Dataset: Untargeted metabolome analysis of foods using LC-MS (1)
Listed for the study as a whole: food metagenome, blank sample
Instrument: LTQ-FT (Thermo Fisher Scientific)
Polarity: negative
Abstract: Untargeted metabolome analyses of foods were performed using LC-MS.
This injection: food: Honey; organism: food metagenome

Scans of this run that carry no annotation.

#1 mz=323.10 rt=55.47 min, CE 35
100.92: 240
112.97: 378
118.72: 65
125.04: 80
130.72: 47
143.02: 327
159.02: 45
160.97: 999
179.01: 172
203.15: 188
221.05: 149
233.04: 888
235.17: 85
263.06: 94
275.14: 98
277.18: 146
279.19: 148
287.11: 49
293.16: 75
305.12: 660

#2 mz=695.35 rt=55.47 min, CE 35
453.31: 59
471.36: 999

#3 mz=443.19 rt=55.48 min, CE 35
178.97: 207
263.10: 999
399.25: 80
425.19: 111

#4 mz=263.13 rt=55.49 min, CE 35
153.08: 65
201.09: 135
202.18: 363
204.13: 126
205.19: 275
219.13: 363
220.17: 999
245.07: 41
246.17: 147

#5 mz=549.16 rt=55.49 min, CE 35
307.30: 76
369.19: 66
371.13: 57
453.17: 64
458.85: 47
487.39: 166
489.36: 55
503.25: 999
519.68: 59
531.27: 362
532.11: 79

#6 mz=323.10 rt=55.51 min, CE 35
101.00: 220
113.00: 320
118.92: 84
125.04: 63
130.94: 52
143.04: 239
161.02: 999
178.93: 162
203.11: 139
221.08: 168
233.11: 860
235.12: 108
263.03: 74
275.03: 74
277.09: 93
279.17: 73
293.19: 49
305.21: 385

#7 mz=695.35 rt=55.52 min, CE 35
453.47: 76
471.39: 999

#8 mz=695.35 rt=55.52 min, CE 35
453.42: 72
471.42: 999
472.36: 816

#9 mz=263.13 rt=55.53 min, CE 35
152.03: 51
153.01: 69
201.12: 108
202.21: 367
204.11: 114
205.16: 235
219.20: 317
220.12: 999
246.21: 134

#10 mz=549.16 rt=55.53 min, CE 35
343.17: 43
425.59: 61
486.95: 93
487.75: 145
501.26: 81
503.24: 999
505.73: 55
513.12: 47
531.19: 157

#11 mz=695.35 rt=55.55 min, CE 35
453.45: 80
471.40: 999

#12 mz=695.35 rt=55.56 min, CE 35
453.40: 58
471.37: 999
472.46: 441

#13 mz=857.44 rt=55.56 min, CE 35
812.27: 999
813.25: 134

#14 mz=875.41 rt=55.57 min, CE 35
274.03: 190
448.32: 359
483.03: 220
497.53: 282
598.38: 212
611.38: 189
623.42: 256
637.38: 111
651.41: 291
667.49: 368
695.28: 839
696.93: 149
706.89: 301
755.22: 118
758.76: 307
766.52: 330
770.10: 252
781.89: 250
797.00: 312
812.63: 228
819.28: 121
828.98: 720
830.55: 244
844.94: 999
845.55: 312
853.37: 205
857.36: 378
859.29: 159

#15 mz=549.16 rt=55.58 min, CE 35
229.03: 59
283.20: 67
353.26: 78
369.48: 46
371.37: 41
387.32: 101
441.15: 51
443.43: 74
453.19: 50
469.38: 85
476.91: 61
481.40: 116
487.38: 225
489.41: 58
500.92: 49
503.31: 999
505.30: 49
530.49: 129
531.44: 186
539.84: 62

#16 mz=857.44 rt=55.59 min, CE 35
811.70: 123
812.33: 999

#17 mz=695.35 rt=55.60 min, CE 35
453.48: 57
471.40: 999
472.39: 474

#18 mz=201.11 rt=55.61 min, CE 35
139.04: 999
183.05: 660

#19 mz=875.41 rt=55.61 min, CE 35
623.19: 463
629.31: 543
658.07: 364
694.20: 148
695.01: 598
695.69: 143
697.36: 143
713.69: 352
729.44: 308
759.65: 215
765.40: 705
766.95: 283
812.21: 142
812.94: 918
815.36: 420
817.74: 999
821.42: 226
837.11: 462
852.66: 256
858.59: 397

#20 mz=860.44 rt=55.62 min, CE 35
812.54: 102
813.29: 999
814.28: 210

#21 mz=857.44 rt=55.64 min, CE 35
811.28: 999

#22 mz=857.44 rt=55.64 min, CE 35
812.26: 999

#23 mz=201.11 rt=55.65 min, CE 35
139.03: 999
183.05: 666

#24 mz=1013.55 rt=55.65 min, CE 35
487.63: 70
605.42: 42
609.53: 95
696.69: 74
711.36: 76
809.84: 145
811.34: 999
879.75: 235
896.33: 67
995.63: 73

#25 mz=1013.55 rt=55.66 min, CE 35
488.44: 145
512.88: 70
525.02: 60
640.22: 52
672.39: 400
811.24: 860
812.46: 999
852.36: 49
875.63: 90
922.93: 116
926.41: 67
968.41: 59
986.60: 88
994.16: 42

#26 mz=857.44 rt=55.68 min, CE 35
811.25: 999

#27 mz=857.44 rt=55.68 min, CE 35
811.27: 999

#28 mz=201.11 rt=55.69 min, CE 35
139.04: 999
183.06: 668

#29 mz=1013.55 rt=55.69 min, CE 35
487.52: 263
567.33: 44
671.31: 60
685.07: 74
811.40: 999
852.39: 64
881.26: 60
893.13: 48

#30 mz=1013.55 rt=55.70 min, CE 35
364.23: 96
487.51: 159
519.71: 57
789.86: 156
811.37: 999
812.40: 618
813.56: 43
888.36: 65
892.52: 56
894.77: 201
984.07: 165
985.79: 72
996.47: 115

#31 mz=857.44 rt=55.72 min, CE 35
811.28: 999

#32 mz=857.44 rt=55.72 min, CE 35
811.28: 999

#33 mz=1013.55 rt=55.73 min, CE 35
323.31: 47
487.40: 135
675.49: 48
689.72: 42
760.93: 86
811.40: 999
887.90: 53
959.99: 92
967.38: 46
968.74: 46
969.51: 63
995.35: 92

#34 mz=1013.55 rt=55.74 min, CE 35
332.93: 83
439.32: 183
487.63: 57
488.31: 75
570.31: 78
660.14: 63
686.10: 55
686.98: 117
753.35: 67
811.34: 748
812.36: 999
816.23: 49
841.47: 158
942.01: 429
970.60: 40
984.25: 230
994.55: 67

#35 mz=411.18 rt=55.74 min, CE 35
137.13: 68
242.99: 44
285.39: 51
300.05: 44
305.11: 53
308.91: 45
321.01: 49
323.13: 88
331.29: 322
351.24: 49
365.13: 999
367.29: 180
369.31: 67
375.34: 44
383.50: 74
391.48: 46
392.19: 100
393.25: 202

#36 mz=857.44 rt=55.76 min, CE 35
811.27: 999

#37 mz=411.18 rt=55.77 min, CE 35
197.22: 46
249.02: 72
309.41: 62
319.53: 45
323.12: 113
331.35: 395
339.03: 63
347.04: 74
348.31: 43
351.95: 49
364.55: 59
365.16: 999
367.24: 132
383.34: 104
392.15: 96
393.14: 150
396.12: 42

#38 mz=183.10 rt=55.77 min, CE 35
139.08: 999

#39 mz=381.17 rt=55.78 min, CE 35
167.98: 59
192.98: 68
201.05: 748
229.26: 129
234.95: 77
246.20: 84
260.27: 73
265.26: 85
285.19: 79
289.42: 84
301.12: 124
307.16: 90
317.38: 84
318.29: 63
319.16: 73
321.44: 66
323.07: 649
335.07: 527
337.12: 481
338.06: 110
338.97: 99
345.13: 186
353.09: 221
359.71: 75
361.18: 62
362.30: 80
363.26: 999
364.11: 81

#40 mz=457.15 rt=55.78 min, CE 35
201.02: 47
273.14: 163
413.34: 114
438.13: 62
439.26: 999
440.34: 88

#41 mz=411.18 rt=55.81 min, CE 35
213.19: 52
231.06: 89
245.21: 43
264.05: 42
285.18: 51
295.24: 75
323.11: 55
331.37: 693
337.15: 109
349.27: 123
365.13: 999
369.28: 41
375.18: 87
381.22: 41
392.15: 63
393.30: 271

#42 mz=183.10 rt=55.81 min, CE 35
138.99: 999

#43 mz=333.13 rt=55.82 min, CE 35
227.08: 999
287.17: 51

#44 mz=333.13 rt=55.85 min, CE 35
227.08: 999
287.08: 45

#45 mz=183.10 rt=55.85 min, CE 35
139.04: 999

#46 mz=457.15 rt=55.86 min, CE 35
273.12: 132
413.28: 85
439.19: 999
440.29: 102

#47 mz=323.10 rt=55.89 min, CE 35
100.99: 222
112.89: 277
118.97: 50
124.96: 66
130.98: 70
139.03: 40
142.95: 266
160.96: 965
167.08: 83
179.01: 148
203.08: 133
220.96: 219
233.07: 999
235.17: 108
245.13: 47
263.15: 51
275.16: 89
277.13: 148
279.13: 114
292.97: 58
304.59: 41
305.21: 562

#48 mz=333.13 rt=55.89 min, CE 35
227.06: 999

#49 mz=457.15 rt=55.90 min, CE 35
273.10: 153
413.16: 128
438.23: 76
439.23: 999
440.24: 111

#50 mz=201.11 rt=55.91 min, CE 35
139.06: 127
140.04: 999
184.04: 748

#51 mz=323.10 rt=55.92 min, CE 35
100.85: 224
112.95: 346
118.88: 47
124.87: 111
130.97: 49
142.97: 241
160.90: 999
178.93: 160
203.13: 103
221.08: 155
233.10: 855
235.08: 112
263.08: 46
277.08: 103
279.24: 80
292.97: 41
305.15: 588
